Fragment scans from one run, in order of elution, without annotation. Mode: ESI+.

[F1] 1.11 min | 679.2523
144.064:3 201.007:3 207.917:2 231.090:3 267.004:2 270.805:4 309.958:3 336.936:2 337.105:44 338.096:9 338.114:10 365.071:3 365.137:100 365.243:3 366.144:16 367.158:5 368.157:3 392.958:2 397.910:3 403.956:3 414.892:2 421.148:2 509.368:2 519.416:3 556.804:2 564.534:4 619.302:2 629.094:2

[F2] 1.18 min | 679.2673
143.094:2 243.023:2 299.853:2 311.046:2 337.105:55 338.103:9 339.093:3 365.138:100 366.142:18 367.142:8 496.113:3 605.496:2

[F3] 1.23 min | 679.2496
141.089:4 168.066:4 283.021:3 286.905:4 295.007:4 335.229:4 336.230:3 337.056:4 337.102:83 338.107:9 338.137:3 339.109:6 365.046:4 365.101:11 365.136:100 365.200:4 365.428:3 366.136:44 367.135:6 373.092:4 384.134:3 490.906:3 502.239:5 540.534:3 564.356:3 593.611:4 638.027:3 647.962:3

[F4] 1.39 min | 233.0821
105.030:13 125.039:3 127.046:4 164.042:3 193.087:5 197.113:3 204.998:3 209.066:12 213.971:3 215.025:10 216.941:3 218.071:5 219.946:3 233.079:100

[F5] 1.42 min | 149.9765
77.039:8 99.004:8 105.033:100 106.035:27 122.018:18 128.021:7 147.960:12 149.976:47

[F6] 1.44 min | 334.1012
105.032:9 149.059:100 150.064:28 165.037:2 188.923:3 197.011:3 197.046:3 197.084:2 240.101:2 245.051:5 255.076:3 285.056:4 286.054:3 291.892:3 304.670:3 308.086:3 316.143:4 332.051:3 334.099:10

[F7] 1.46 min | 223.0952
95.047:5 95.086:5 105.034:11 106.039:6 113.962:7 117.068:7 125.083:5 135.041:5 136.928:6 143.100:4 156.982:5 159.965:6 163.028:12 172.954:5 175.018:9 181.034:5 188.134:7 194.090:8 197.126:6 198.952:5 199.934:5 205.087:4 206.085:4 221.221:4 223.096:100

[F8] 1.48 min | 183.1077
79.101:18 81.071:21 88.921:12 95.083:18 97.919:14 97.966:15 99.047:17 108.081:20 113.061:31 113.963:15 115.983:30 117.980:12 119.043:23 120.917:16 123.043:18 125.093:17 131.970:66 136.074:17 137.095:29 140.997:17 141.959:27 159.967:100 160.967:28 165.089:97 166.079:18 167.064:15 172.954:23 177.980:42

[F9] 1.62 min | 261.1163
109.100:88 110.104:45 140.038:68 172.950:48 178.997:50 181.044:73 181.113:62 182.953:58 184.014:100 189.121:58 190.962:48 239.072:68 240.886:58 244.098:70

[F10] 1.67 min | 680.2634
163.080:3 249.127:2 264.711:2 328.372:2 337.104:67 338.108:10 339.107:3 365.068:6 365.137:100 366.105:3 366.140:25 367.146:9 392.189:3 399.310:2 535.091:3 623.039:3 637.536:2

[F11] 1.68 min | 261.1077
116.988:6 123.073:6 161.094:9 169.014:6 170.854:5 183.031:8 215.033:12 243.158:10 261.108:100

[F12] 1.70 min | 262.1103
93.070:72 95.090:70 107.046:55 135.045:49 137.034:64 148.967:40 154.944:45 157.098:42 165.012:55 172.991:49 195.019:32 199.107:40 205.061:75 211.044:47 212.089:57 227.060:68 228.911:38 229.116:47 230.995:42 241.113:36 242.076:62 250.143:53 251.088:83 253.078:51 253.300:55 254.086:53 262.109:100

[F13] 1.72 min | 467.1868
137.055:7 139.039:5 149.064:6 163.068:5 199.026:5 200.905:6 233.085:8 239.023:6 253.037:7 258.021:5 261.136:5 267.156:10 277.815:12 287.009:6 321.078:7 355.091:6 386.088:9 389.034:7 402.068:5 413.950:7 427.075:5 437.181:5 449.183:6 451.061:5 455.896:5 464.097:5 465.057:5 467.192:100

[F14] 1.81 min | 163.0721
105.016:7 105.032:32 121.028:9 128.021:10 135.059:5 139.035:14 146.995:7 149.112:11 151.038:11 163.075:100

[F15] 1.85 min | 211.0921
105.033:28 106.037:11 109.951:9 123.049:8 129.052:5 131.089:12 149.023:5 149.060:100 150.061:18 152.958:5 153.069:6 153.092:5 163.037:5 165.015:5 167.063:4 171.970:6 177.092:5 186.963:8 187.070:7 190.067:8 192.079:7 197.009:6 205.933:7 211.093:23

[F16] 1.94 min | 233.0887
98.976:17 105.031:66 110.973:24 125.026:38 137.002:29 154.058:28 157.032:31 177.006:20 183.067:22 184.077:20 185.080:20 191.015:24 195.065:46 197.016:26 204.761:30 209.062:84 211.055:100 211.127:28 211.941:67 215.021:29 216.022:18 219.957:24

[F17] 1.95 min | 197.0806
98.976:4 105.034:6 125.061:13 125.961:4 126.958:3 136.046:4 151.041:100 151.074:4 152.044:3 153.090:6 173.043:6 173.981:8 174.972:4 175.002:3 178.950:5 179.069:33 181.120:6 192.972:3 197.077:89

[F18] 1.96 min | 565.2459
160.994:3 194.103:3 233.038:3 243.076:4 243.099:3 244.029:3 251.085:3 251.124:100 252.134:19 261.109:4 279.094:3 303.024:3 337.101:16 338.107:4 348.430:3 361.227:3 365.136:10 366.155:4 373.114:3 437.032:4 487.182:3 505.223:3 512.057:4 516.249:3 519.141:3 522.070:3 534.127:4 551.211:3

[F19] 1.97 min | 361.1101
95.046:6 105.031:19 109.030:6 113.025:7 123.008:6 151.036:7 151.067:6 153.053:12 157.092:10 163.074:100 164.080:8 181.048:78 182.053:10 194.972:8 199.063:6 204.089:9 211.958:9 215.020:17 278.059:11 290.923:9 296.865:7 305.309:9 307.174:8 311.018:9 332.040:10 332.216:7 343.100:7 347.165:9

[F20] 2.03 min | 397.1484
103.042:7 105.032:7 136.077:6 136.930:8 149.051:9 157.098:6 167.037:6 167.072:12 185.077:6 186.082:7 209.073:10 215.023:12 217.074:8 233.059:6 234.090:11 235.090:21 242.986:9 244.081:8 246.968:6 258.919:6 265.114:8 304.104:7 318.085:6 337.095:7 377.131:6 395.168:7 395.230:7 397.146:100

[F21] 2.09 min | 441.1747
86.099:9 113.042:15 140.043:7 142.086:8 158.064:10 176.968:7 179.028:9 183.118:7 183.146:7 218.070:10 223.045:7 224.941:9 233.064:10 234.090:14 242.950:7 248.073:7 250.059:8 251.124:7 257.085:12 263.993:8 278.065:7 282.098:7 311.102:10 322.997:9 338.099:7 341.106:7 351.130:10 441.171:100

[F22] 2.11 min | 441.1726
112.012:3 126.037:3 154.945:3 174.899:4 179.005:3 183.786:4 185.074:3 185.099:3 195.108:5 199.037:3 201.128:4 233.077:12 239.067:6 251.128:7 272.117:3 277.117:4 287.105:3 296.099:3 316.156:4 344.085:4 355.101:4 365.170:4 383.019:4 408.961:3 438.174:3 438.658:5 439.187:5 441.172:100

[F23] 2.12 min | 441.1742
107.049:10 133.031:7 150.063:7 160.080:7 173.103:15 179.045:11 189.053:9 220.168:16 233.077:44 233.106:10 234.079:7 245.126:11 269.245:9 277.103:9 285.059:13 286.071:12 290.072:7 298.129:10 323.062:8 329.093:9 334.099:14 336.091:11 399.080:9 417.101:13 425.155:7 427.023:7 429.710:9 441.174:100

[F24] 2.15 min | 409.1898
88.017:18 147.045:19 167.068:19 182.060:18 184.073:20 197.013:23 217.051:18 233.075:17 238.077:23 242.142:17 256.177:17 256.916:18 269.062:36 278.166:18 280.168:17 313.122:22 329.104:23 339.232:21 341.992:22 358.042:21 362.984:19 366.100:20 386.156:18 391.151:22 391.192:100 392.204:23 407.005:25 407.060:20

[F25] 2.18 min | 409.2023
149.055:6 177.049:5 181.035:6 181.055:5 183.070:8 204.088:7 241.133:8 277.030:5 282.110:7 289.095:5 299.084:6 305.334:7 312.130:10 315.027:8 319.128:6 321.046:5 335.123:6 337.005:8 339.118:6 347.073:6 349.143:5 351.023:5 360.060:6 391.194:34 391.244:7 391.670:11 395.253:6 409.206:100

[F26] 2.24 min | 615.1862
131.123:4 157.034:4 210.065:5 260.031:3 276.048:3 283.116:3 285.024:4 285.065:3 293.130:3 301.075:12 302.059:3 305.113:4 337.105:100 338.106:21 339.113:8 340.108:4 351.121:4 393.240:5 437.032:5 452.048:3 461.107:3 492.374:6 499.044:3 512.049:4 523.999:3 531.641:3 534.285:3 596.571:4

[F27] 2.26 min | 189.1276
114.013:5 115.008:5 119.083:11 133.067:7 134.032:10 137.015:6 145.099:13 147.049:7 147.116:12 153.075:7 156.060:9 162.092:7 167.023:9 172.076:10 173.012:8 179.086:13 186.085:10 189.126:100

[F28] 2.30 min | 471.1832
113.019:5 178.063:4 181.046:13 185.045:7 193.039:5 195.065:4 203.051:5 223.093:5 227.056:5 233.080:5 234.090:10 249.059:5 261.111:5 267.064:5 276.960:6 284.072:6 285.074:8 301.066:5 323.013:4 333.092:5 337.071:7 348.126:8 367.140:5 380.114:5 423.077:5 440.168:5 469.160:7 471.185:100

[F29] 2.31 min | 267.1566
105.071:3 113.963:3 129.068:4 133.064:4 151.081:4 163.081:3 169.087:4 172.942:3 173.093:4 174.784:4 178.987:3 198.937:3 201.044:4 207.106:3 209.110:3 215.020:3 216.879:3 221.083:5 221.119:4 222.101:3 225.044:3 226.172:3 236.084:3 237.069:4 239.058:3 249.120:8 249.166:5 267.157:100

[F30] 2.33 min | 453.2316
109.067:6 143.108:6 149.061:4 150.992:5 182.057:5 190.059:4 239.130:4 243.100:4 247.148:7 253.148:5 265.102:4 273.036:5 279.082:5 285.066:4 297.036:9 299.114:4 331.119:4 334.098:8 337.120:4 345.043:4 348.120:6 407.212:6 410.129:4 435.217:44 435.446:5 436.223:6 451.042:5 453.231:100

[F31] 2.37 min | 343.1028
85.026:3 105.034:25 109.004:3 113.035:3 121.844:3 123.043:2 140.048:4 140.111:3 143.109:2 158.022:2 163.033:3 163.075:100 164.078:6 165.081:2 181.051:21 199.061:3 248.092:4 251.110:3 260.164:2 275.012:2 282.167:2 295.002:3 299.099:3 316.048:2 316.078:2 325.091:7 325.156:3 343.099:4

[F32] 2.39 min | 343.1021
81.034:3 100.063:3 105.034:19 106.035:4 110.032:3 119.050:3 134.095:3 163.076:100 164.077:20 165.016:3 181.051:20 199.022:3 207.139:3 209.039:3 219.023:4 220.070:3 229.127:3 247.088:6 249.158:4 281.082:3 283.128:4 295.107:4 298.083:3 307.237:3 327.134:3 341.109:3 341.157:3 341.197:3

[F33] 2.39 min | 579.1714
137.060:6 149.056:7 181.056:6 185.118:5 211.998:5 237.070:8 259.098:7 262.113:5 265.103:11 265.142:6 267.103:10 267.156:87 268.164:17 280.054:5 283.152:6 284.117:6 337.018:7 337.105:100 338.112:25 359.136:5 365.135:23 366.127:8 401.115:5 449.156:6 514.115:5 517.018:6 577.190:7 579.163:57

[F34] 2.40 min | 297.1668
77.037:9 81.034:11 111.077:7 125.095:8 157.001:8 161.005:9 167.075:11 168.133:8 169.122:14 175.115:8 181.052:16 188.088:12 191.052:8 197.010:12 203.101:9 204.076:8 217.049:8 220.187:10 232.068:11 250.075:11 255.024:9 265.096:9 269.107:12 271.008:9 283.068:10 285.081:10 290.114:11 297.165:100

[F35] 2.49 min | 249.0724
85.067:6 98.976:4 105.072:4 128.994:9 139.072:6 140.141:5 146.938:4 155.069:5 159.001:5 163.027:6 169.063:8 170.075:4 173.007:5 183.922:5 187.068:4 189.091:4 192.967:5 197.005:3 200.999:4 202.098:6 206.064:5 209.009:4 209.115:4 216.137:6 231.058:5 233.120:3 247.130:3 249.073:100

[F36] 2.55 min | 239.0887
95.083:3 105.033:5 108.045:3 137.028:2 158.014:2 163.026:3 163.073:14 169.047:2 193.169:3 195.132:2 199.061:7 203.995:3 211.052:3 216.066:3 217.039:2 217.074:6 219.932:2 220.070:3 233.072:5 235.082:4 239.089:100

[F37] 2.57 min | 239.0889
95.045:6 106.035:3 152.048:3 152.105:5 163.076:24 164.076:6 167.026:3 167.071:4 179.102:3 181.042:5 195.011:3 195.106:4 196.049:4 202.086:6 221.044:4 222.011:6 223.128:4 233.069:3 235.069:4 237.141:3 239.090:100

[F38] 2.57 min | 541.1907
149.069:3 181.053:8 194.091:3 195.102:5 205.050:5 227.062:4 281.135:5 285.020:4 299.073:3 299.143:3 313.219:3 337.102:16 338.113:6 359.001:3 368.196:3 374.053:3 448.123:4 453.133:5 475.137:3 479.186:7 491.957:3 498.491:9 507.497:11 508.001:3 523.274:4 524.277:4 539.195:6 541.189:100

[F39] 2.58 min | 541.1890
135.048:5 181.049:11 182.056:5 193.081:4 195.085:5 197.078:6 209.095:4 230.017:4 233.072:5 247.938:5 281.998:4 297.050:4 327.078:6 329.072:7 330.035:5 337.108:22 338.105:8 343.105:10 376.103:4 402.173:6 413.054:6 431.164:4 437.157:5 479.190:4 498.493:10 507.501:7 539.284:7 541.191:100

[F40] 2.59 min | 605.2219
84.078:10 179.068:10 199.046:10 225.119:9 249.110:13 265.146:11 267.084:24 273.076:9 288.012:13 291.129:12 293.125:13 295.151:13 312.011:11 320.107:9 323.150:11 335.998:10 337.110:33 338.113:9 347.072:10 365.139:100 367.140:10 445.182:10 458.272:10 462.920:9 486.102:10 555.108:11 603.180:11 605.224:82

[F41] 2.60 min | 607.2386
124.992:7 189.047:12 221.100:9 245.107:6 250.123:9 265.141:9 267.152:23 287.064:8 293.134:7 295.077:6 297.172:9 323.140:7 337.106:25 338.111:10 340.200:6 365.132:75 366.145:11 367.143:8 367.172:7 399.102:8 445.197:11 462.072:9 512.168:9 515.519:7 605.222:25 605.299:7 605.365:9 607.235:100

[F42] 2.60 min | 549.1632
133.092:3 184.077:4 185.015:4 204.079:3 233.076:15 235.057:6 237.023:3 240.101:4 267.157:9 277.105:5 305.135:3 306.036:3 308.172:3 323.144:7 337.056:5 337.105:100 337.162:4 337.264:4 338.110:33 339.108:4 341.135:3 357.101:3 391.033:4 459.537:3 466.476:4 526.902:3 540.253:4 547.185:4

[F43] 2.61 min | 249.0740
77.039:5 83.084:5 97.102:5 105.030:5 121.028:4 123.053:8 125.099:4 127.079:5 138.031:5 143.085:5 149.038:6 154.945:6 163.074:4 179.069:6 183.017:6 192.091:5 192.170:6 193.100:5 197.005:4 199.016:5 199.075:4 200.068:8 216.026:4 218.947:4 221.070:6 231.109:5 238.102:5 249.076:100

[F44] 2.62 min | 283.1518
80.022:11 111.083:8 112.071:8 123.041:18 124.052:15 141.092:10 149.098:10 156.011:61 156.073:11 161.095:8 167.070:8 189.056:8 202.088:11 207.102:11 231.019:11 232.113:8 235.093:8 247.117:10 251.125:84 252.130:12 253.051:11 258.916:15 265.144:14 266.148:13 267.127:17 276.927:8 281.132:37 283.151:100

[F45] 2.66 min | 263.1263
109.065:13 133.049:15 139.114:20 148.003:16 150.986:18 154.941:10 157.063:14 159.085:12 163.072:10 177.091:14 181.120:12 194.100:30 197.015:13 227.060:25 228.173:12 229.140:20 233.117:16 234.072:9 237.940:16 239.057:12 247.147:8 252.046:15 253.256:16 256.948:12 261.109:25 263.124:100

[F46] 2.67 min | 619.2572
196.253:14 225.080:10 226.112:10 247.099:12 268.165:13 271.104:12 279.115:9 281.132:13 307.145:44 308.157:9 309.954:13 311.144:20 319.204:10 323.149:13 337.106:18 349.115:13 352.022:13 359.098:9 363.136:11 365.134:26 373.169:10 378.124:9 394.258:14 449.308:10 452.105:10 473.208:18 476.080:10 619.262:100

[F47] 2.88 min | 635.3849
87.044:31 89.061:68 133.086:100 137.066:10 149.014:9 151.041:9 175.103:13 177.111:63 181.050:11 205.014:9 221.139:46 267.161:17 291.120:28 307.144:11 309.192:16 309.902:12 321.136:24 323.140:12 325.152:15 336.083:11 337.105:51 338.112:14 353.220:11 375.402:10 397.247:14 591.364:10 617.364:12 635.389:95

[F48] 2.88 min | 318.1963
80.054:27 89.059:55 102.067:18 105.029:19 111.077:10 119.047:9 123.043:13 133.086:57 134.090:16 146.094:15 149.057:48 150.062:100 151.066:18 153.063:8 167.009:9 167.034:70 177.115:42 190.982:9 201.063:10 210.927:8 237.038:9 240.076:11 254.016:9 257.048:9 266.095:10 285.171:9 297.048:9 301.212:9

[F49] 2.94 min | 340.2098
80.054:7 87.045:9 89.060:27 102.068:21 105.033:15 118.087:4 121.066:5 132.071:4 133.066:5 133.087:71 146.095:13 149.057:4 155.105:6 163.075:41 164.108:4 167.109:4 177.113:10 181.028:4 199.121:12 210.083:4 225.152:4 243.159:5 285.024:4 302.177:5 309.089:4 337.103:6 338.107:100 338.165:10

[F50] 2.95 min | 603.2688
209.049:6 227.059:17 245.070:33 246.072:2 263.080:43 264.084:6 415.164:100 416.167:24 417.169:5 433.175:7

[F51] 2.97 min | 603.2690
181.048:5 198.009:5 201.087:5 207.067:7 209.049:7 227.060:10 245.069:35 253.024:5 263.081:55 265.134:10 280.095:4 291.118:5 327.219:5 335.133:5 337.109:23 344.119:5 365.137:28 366.138:8 367.135:5 395.195:8 396.210:6 415.163:100 416.167:18 417.089:6 417.156:6 461.190:6 512.143:5 601.156:5

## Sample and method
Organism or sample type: Homo sapiens
Instrument: maXis
Preparation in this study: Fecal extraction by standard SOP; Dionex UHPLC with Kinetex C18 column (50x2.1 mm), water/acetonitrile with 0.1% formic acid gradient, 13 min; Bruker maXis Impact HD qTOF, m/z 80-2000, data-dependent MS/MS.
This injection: material: feces
Title: Danone fermentation study
